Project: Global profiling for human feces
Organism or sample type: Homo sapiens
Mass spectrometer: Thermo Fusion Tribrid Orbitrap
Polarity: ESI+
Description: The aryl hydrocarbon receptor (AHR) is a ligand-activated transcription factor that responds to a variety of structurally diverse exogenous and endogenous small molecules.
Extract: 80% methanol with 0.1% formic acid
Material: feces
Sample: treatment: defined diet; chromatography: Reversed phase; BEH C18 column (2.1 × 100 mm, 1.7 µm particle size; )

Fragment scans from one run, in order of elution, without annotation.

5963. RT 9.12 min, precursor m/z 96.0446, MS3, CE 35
(52.4240 | 59)
(54.3069 | 45)
(68.0499 | 112)
(72.3671 | 48)
(77.4929 | 49)
(78.0344 | 148)
(96.0444 | 999)

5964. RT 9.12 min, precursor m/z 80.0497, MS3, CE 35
(53.0389 | 177)
(57.4667 | 38)
(80.0497 | 999)

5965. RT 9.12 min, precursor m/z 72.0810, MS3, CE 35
(52.6248 | 81)
(55.0544 | 209)
(56.0499 | 104)
(57.0577 | 326)
(60.3240 | 77)
(70.0654 | 190)
(72.0810 | 999)

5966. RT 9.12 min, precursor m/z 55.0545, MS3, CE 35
(50.6789 | 787)
(50.9263 | 929)
(51.0319 | 931)
(52.2554 | 971)
(53.1703 | 999)

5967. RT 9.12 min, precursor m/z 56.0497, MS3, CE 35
(55.1336 | 999)
(55.4716 | 854)
(56.0106 | 938)

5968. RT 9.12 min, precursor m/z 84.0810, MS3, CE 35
(51.1100 | 999)
(51.8225 | 911)
(52.8211 | 811)
(56.3216 | 853)
(56.5725 | 781)
(60.9433 | 942)
(62.2546 | 941)
(63.7281 | 832)
(65.4817 | 808)
(66.2624 | 878)
(72.8231 | 904)
(76.5581 | 924)
(80.7860 | 949)

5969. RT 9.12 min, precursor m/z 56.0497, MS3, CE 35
(53.0280 | 999)

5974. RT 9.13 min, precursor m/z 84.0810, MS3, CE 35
(55.0547 | 56)
(56.0497 | 444)
(67.0549 | 43)
(82.0657 | 78)
(84.0810 | 999)

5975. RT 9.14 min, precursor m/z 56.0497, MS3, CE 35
(50.9714 | 831)
(51.8476 | 914)
(52.1325 | 897)
(52.5168 | 820)
(53.9377 | 924)
(54.0520 | 999)

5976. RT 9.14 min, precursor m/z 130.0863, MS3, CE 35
(72.1977 | 999)
(89.4260 | 769)

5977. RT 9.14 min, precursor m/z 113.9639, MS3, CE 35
(62.3080 | 137)
(64.5931 | 145)
(68.2401 | 175)
(72.9374 | 999)
(75.9876 | 141)
(104.1466 | 158)

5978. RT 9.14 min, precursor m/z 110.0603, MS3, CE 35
(65.5712 | 354)
(88.8731 | 354)
(110.0603 | 999)

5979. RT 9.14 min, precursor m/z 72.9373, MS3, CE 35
(53.7110 | 373)
(59.8634 | 308)
(72.9376 | 999)

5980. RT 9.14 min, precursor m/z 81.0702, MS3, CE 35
(53.5318 | 958)
(54.8463 | 999)
(61.1798 | 837)

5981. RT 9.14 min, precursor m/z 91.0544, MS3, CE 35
(50.0136 | 609)
(51.7017 | 605)
(55.0964 | 520)
(56.0394 | 527)
(60.7813 | 535)
(61.2819 | 536)
(62.0873 | 631)
(63.3456 | 561)
(64.0603 | 628)
(65.0381 | 551)
(65.8932 | 535)
(69.9372 | 474)
(70.6137 | 577)
(72.4194 | 512)
(74.1716 | 553)
(74.7335 | 529)
(81.7144 | 518)
(91.0552 | 999)

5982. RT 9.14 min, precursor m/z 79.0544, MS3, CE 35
(53.4761 | 875)
(53.5836 | 842)
(55.2010 | 855)
(56.2615 | 858)
(57.4437 | 996)
(62.6869 | 776)
(63.1346 | 865)
(63.4825 | 967)
(63.8977 | 783)
(64.7495 | 823)
(67.0521 | 783)
(68.8160 | 890)
(69.6269 | 819)
(70.8987 | 904)
(70.9077 | 999)
(74.7739 | 827)
(74.8093 | 828)
(75.3750 | 774)

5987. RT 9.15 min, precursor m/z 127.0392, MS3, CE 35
(53.0392 | 132)
(71.4729 | 66)
(76.9249 | 64)
(109.0290 | 78)
(127.0390 | 999)

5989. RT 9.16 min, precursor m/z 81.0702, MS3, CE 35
(77.5240 | 748)
(79.0548 | 999)

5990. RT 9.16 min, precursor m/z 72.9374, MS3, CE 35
(56.8412 | 495)
(58.9464 | 452)
(72.9374 | 999)

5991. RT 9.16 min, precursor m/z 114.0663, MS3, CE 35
(62.5361 | 999)
(72.6444 | 806)
(79.5868 | 892)
(82.6640 | 750)

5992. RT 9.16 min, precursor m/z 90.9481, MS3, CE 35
(50.8893 | 849)
(70.9089 | 999)

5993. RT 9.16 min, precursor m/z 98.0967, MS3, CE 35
(58.8959 | 185)
(69.4584 | 190)
(70.0658 | 420)
(98.0965 | 999)

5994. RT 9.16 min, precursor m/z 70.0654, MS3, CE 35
(53.2685 | 767)
(55.1108 | 761)
(55.2033 | 999)
(55.5064 | 697)
(68.4552 | 821)

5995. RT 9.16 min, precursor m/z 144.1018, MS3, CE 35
(55.6009 | 999)
(117.3904 | 879)
(120.1498 | 991)

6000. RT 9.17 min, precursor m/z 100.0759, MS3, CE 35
(56.0497 | 360)
(100.0756 | 999)

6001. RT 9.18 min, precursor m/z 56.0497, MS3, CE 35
(56.0501 | 999)

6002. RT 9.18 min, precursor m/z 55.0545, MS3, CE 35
(51.2319 | 840)
(51.4156 | 999)

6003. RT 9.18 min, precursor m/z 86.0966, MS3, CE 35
(59.0577 | 999)
(63.6548 | 904)
(67.3907 | 923)

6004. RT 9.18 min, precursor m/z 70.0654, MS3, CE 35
(52.5135 | 62)
(52.8561 | 49)
(53.1811 | 58)
(53.2687 | 60)
(53.7839 | 57)
(55.0566 | 64)
(57.0049 | 55)
(60.0113 | 60)
(61.8970 | 46)
(62.3027 | 53)
(64.6052 | 53)
(66.6152 | 69)
(66.6825 | 56)
(70.0652 | 999)

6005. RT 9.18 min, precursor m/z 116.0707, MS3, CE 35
(59.6076 | 999)
(91.9948 | 736)
(111.6106 | 778)

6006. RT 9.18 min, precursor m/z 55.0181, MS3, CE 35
(50.3058 | 999)
(51.7891 | 751)

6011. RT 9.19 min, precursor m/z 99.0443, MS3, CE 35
(50.0306 | 877)
(60.0592 | 839)
(83.0123 | 999)

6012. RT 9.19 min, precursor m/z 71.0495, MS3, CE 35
(50.0983 | 654)
(51.1626 | 731)
(53.4732 | 846)
(54.8688 | 788)
(56.8673 | 722)
(56.8791 | 817)
(57.4295 | 778)
(60.7955 | 707)
(61.0642 | 999)
(61.4042 | 689)
(62.9098 | 822)
(65.1125 | 681)
(68.2009 | 692)

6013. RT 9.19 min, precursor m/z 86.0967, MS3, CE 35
(50.4049 | 159)
(50.9516 | 148)
(51.0676 | 157)
(52.6141 | 150)
(53.2992 | 149)
(55.0704 | 172)
(56.2399 | 149)
(61.0600 | 148)
(63.0582 | 148)
(65.9100 | 172)
(65.9754 | 174)
(70.8334 | 165)
(75.3296 | 166)
(75.6622 | 155)
(76.4248 | 153)
(77.2866 | 172)
(79.2530 | 210)
(86.0966 | 999)

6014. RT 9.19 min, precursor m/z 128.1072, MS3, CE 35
(54.9047 | 999)
(64.5865 | 990)

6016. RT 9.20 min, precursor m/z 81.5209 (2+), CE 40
(53.0390 | 147)
(54.1860 | 24)
(56.9651 | 999)
(58.5048 | 461)
(67.5102 | 295)
(70.0128 | 89)
(76.5154 | 38)
(77.1486 | 24)
(79.0182 | 33)
(79.0547 | 102)
(83.6717 | 25)
(103.9651 | 26)
(139.3229 | 27)
(160.6171 | 29)

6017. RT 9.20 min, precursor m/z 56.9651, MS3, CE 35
(55.2707 | 185)
(56.9650 | 999)

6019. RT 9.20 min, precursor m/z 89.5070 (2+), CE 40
(54.9252 | 79)
(55.9346 | 152)
(72.0446 | 163)
(72.0810 | 244)
(72.9374 | 999)
(86.3487 | 78)
(87.0045 | 191)
(96.0097 | 95)
(98.5125 | 98)
(108.9580 | 97)
(113.9638 | 874)
(131.9746 | 345)
(178.2712 | 91)
(178.2861 | 159)

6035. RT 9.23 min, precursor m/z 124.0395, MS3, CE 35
(67.9115 | 49)
(78.0341 | 258)
(80.0495 | 463)
(80.0590 | 63)
(96.0455 | 91)
(124.0396 | 999)

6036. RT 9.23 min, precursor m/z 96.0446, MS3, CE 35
(56.8228 | 46)
(56.8428 | 57)
(68.0501 | 137)
(78.0343 | 192)
(88.1569 | 53)
(96.0445 | 999)

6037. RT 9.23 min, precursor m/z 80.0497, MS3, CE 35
(53.0390 | 144)
(80.0497 | 999)

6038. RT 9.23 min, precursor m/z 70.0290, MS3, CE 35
(51.8427 | 819)
(52.8439 | 999)
(52.8741 | 669)
(53.1983 | 772)
(56.0780 | 752)
(57.5125 | 827)
(59.4030 | 939)
(60.7383 | 835)
(60.8822 | 900)
(61.8948 | 731)
(62.0048 | 769)
(63.3928 | 733)
(68.3322 | 871)
(70.0303 | 801)

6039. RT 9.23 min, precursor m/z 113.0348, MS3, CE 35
(86.8327 | 999)
(94.9117 | 956)

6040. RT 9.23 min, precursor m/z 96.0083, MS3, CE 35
(68.0117 | 999)

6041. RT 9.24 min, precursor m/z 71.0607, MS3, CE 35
(55.0295 | 406)
(56.0373 | 349)
(71.0608 | 999)

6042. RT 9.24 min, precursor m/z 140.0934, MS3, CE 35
(51.3045 | 592)
(71.0611 | 999)

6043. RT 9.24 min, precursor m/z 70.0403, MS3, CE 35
(51.2261 | 999)
(54.6409 | 819)

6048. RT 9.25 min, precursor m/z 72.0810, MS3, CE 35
(53.3228 | 88)
(55.0545 | 347)
(56.0495 | 129)
(57.0576 | 307)
(63.5312 | 93)
(70.0652 | 220)
(72.0809 | 999)

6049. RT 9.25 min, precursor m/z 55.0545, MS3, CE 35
(54.3239 | 723)
(54.4127 | 727)
(54.4945 | 876)
(55.0546 | 999)
(55.5496 | 737)

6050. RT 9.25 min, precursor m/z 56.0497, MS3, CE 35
(52.6472 | 806)
(53.5936 | 999)

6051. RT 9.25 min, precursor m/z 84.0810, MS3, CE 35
(55.0544 | 93)
(56.0497 | 416)
(59.2802 | 24)
(67.0547 | 42)
(76.1347 | 27)
(82.0651 | 57)
(84.0809 | 999)

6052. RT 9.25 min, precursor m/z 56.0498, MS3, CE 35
(53.9511 | 999)

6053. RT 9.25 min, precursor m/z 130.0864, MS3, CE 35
(51.7364 | 894)
(54.4681 | 985)
(55.7618 | 856)
(56.3989 | 874)
(62.8518 | 972)
(69.6376 | 929)
(72.8072 | 815)
(75.6553 | 918)
(81.7046 | 876)
(85.2682 | 923)
(101.0010 | 837)
(107.6093 | 838)
(108.5722 | 892)
(111.1217 | 845)
(112.3515 | 859)
(121.2608 | 888)
(121.5102 | 999)
(127.6059 | 834)

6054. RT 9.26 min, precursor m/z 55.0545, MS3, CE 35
(50.5675 | 925)
(51.3037 | 999)
(51.8372 | 866)

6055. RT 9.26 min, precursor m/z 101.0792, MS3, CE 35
(66.5050 | 788)
(78.3693 | 896)
(85.8104 | 999)

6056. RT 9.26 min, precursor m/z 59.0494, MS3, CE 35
(50.9988 | 999)

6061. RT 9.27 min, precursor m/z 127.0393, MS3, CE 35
(52.0565 | 63)
(53.0386 | 99)
(56.1555 | 61)
(73.7508 | 77)
(83.9721 | 65)
(109.0290 | 82)
(127.0391 | 999)

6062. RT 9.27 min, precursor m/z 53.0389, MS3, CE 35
(50.4170 | 884)
(51.0233 | 999)

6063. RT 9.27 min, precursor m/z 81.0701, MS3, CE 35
(50.8109 | 643)
(53.0389 | 999)
(78.6663 | 673)
(79.0547 | 926)

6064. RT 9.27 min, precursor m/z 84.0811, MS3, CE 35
(53.5435 | 999)
(58.6609 | 870)

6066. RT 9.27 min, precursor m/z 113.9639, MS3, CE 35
(72.9375 | 999)
(111.0130 | 155)

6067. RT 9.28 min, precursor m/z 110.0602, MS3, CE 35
(52.2267 | 333)
(54.4645 | 354)
(58.9113 | 316)
(64.2653 | 319)
(65.4380 | 364)
(69.4262 | 333)
(71.8714 | 339)
(75.6608 | 380)
(76.1180 | 326)
(79.8350 | 350)
(82.7805 | 327)
(88.0389 | 313)
(88.7541 | 342)
(104.0359 | 320)
(104.3520 | 314)
(105.1761 | 340)
(106.8784 | 341)
(110.0600 | 999)

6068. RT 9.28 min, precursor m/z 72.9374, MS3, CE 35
(55.9348 | 644)
(72.9371 | 999)

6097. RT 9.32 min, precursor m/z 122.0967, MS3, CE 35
(79.0543 | 259)
(81.0701 | 91)
(105.0731 | 54)
(106.0653 | 85)
(107.0731 | 828)
(119.8040 | 49)
(122.0965 | 999)

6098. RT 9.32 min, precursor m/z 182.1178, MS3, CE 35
(105.0700 | 108)
(108.0809 | 94)
(109.0899 | 143)
(112.2345 | 87)
(122.0969 | 999)
(122.7627 | 81)
(136.1121 | 85)
(148.1708 | 142)
(178.2892 | 304)
(182.1170 | 159)

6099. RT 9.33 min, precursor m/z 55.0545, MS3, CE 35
(51.6868 | 638)
(51.6996 | 667)
(52.0182 | 806)
(53.4074 | 999)

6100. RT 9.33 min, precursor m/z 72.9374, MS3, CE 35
(50.4317 | 529)
(51.4260 | 505)
(51.8525 | 505)
(52.0233 | 523)
(52.5980 | 605)
(53.5443 | 524)
(54.9158 | 624)
(55.4744 | 496)
(55.6710 | 555)
(57.3639 | 556)
(61.4108 | 571)
(62.2951 | 591)
(62.6719 | 509)
(65.8381 | 496)
(66.0957 | 493)
(66.8807 | 574)
(67.4476 | 513)
(72.9380 | 999)

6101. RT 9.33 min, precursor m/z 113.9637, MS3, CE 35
(55.9851 | 710)
(72.9371 | 999)

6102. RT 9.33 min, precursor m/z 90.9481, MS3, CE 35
(69.7371 | 977)
(72.9366 | 999)
(81.5678 | 870)

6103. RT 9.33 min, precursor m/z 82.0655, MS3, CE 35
(50.6069 | 638)
(55.0544 | 999)
(58.6955 | 629)
(82.0668 | 705)

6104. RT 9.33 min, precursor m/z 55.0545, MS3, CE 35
(50.5259 | 881)
(51.8468 | 890)
(52.9647 | 999)

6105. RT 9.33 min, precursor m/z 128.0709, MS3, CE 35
(66.3978 | 814)
(68.4257 | 999)
(78.2771 | 969)
(121.6466 | 810)

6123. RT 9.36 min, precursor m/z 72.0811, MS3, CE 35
(55.0546 | 265)
(56.0497 | 129)
(57.0577 | 290)
(70.0655 | 183)
(72.0808 | 999)

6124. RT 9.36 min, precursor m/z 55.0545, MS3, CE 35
(50.8647 | 999)
(51.7076 | 958)
(51.9720 | 827)
(52.1146 | 833)
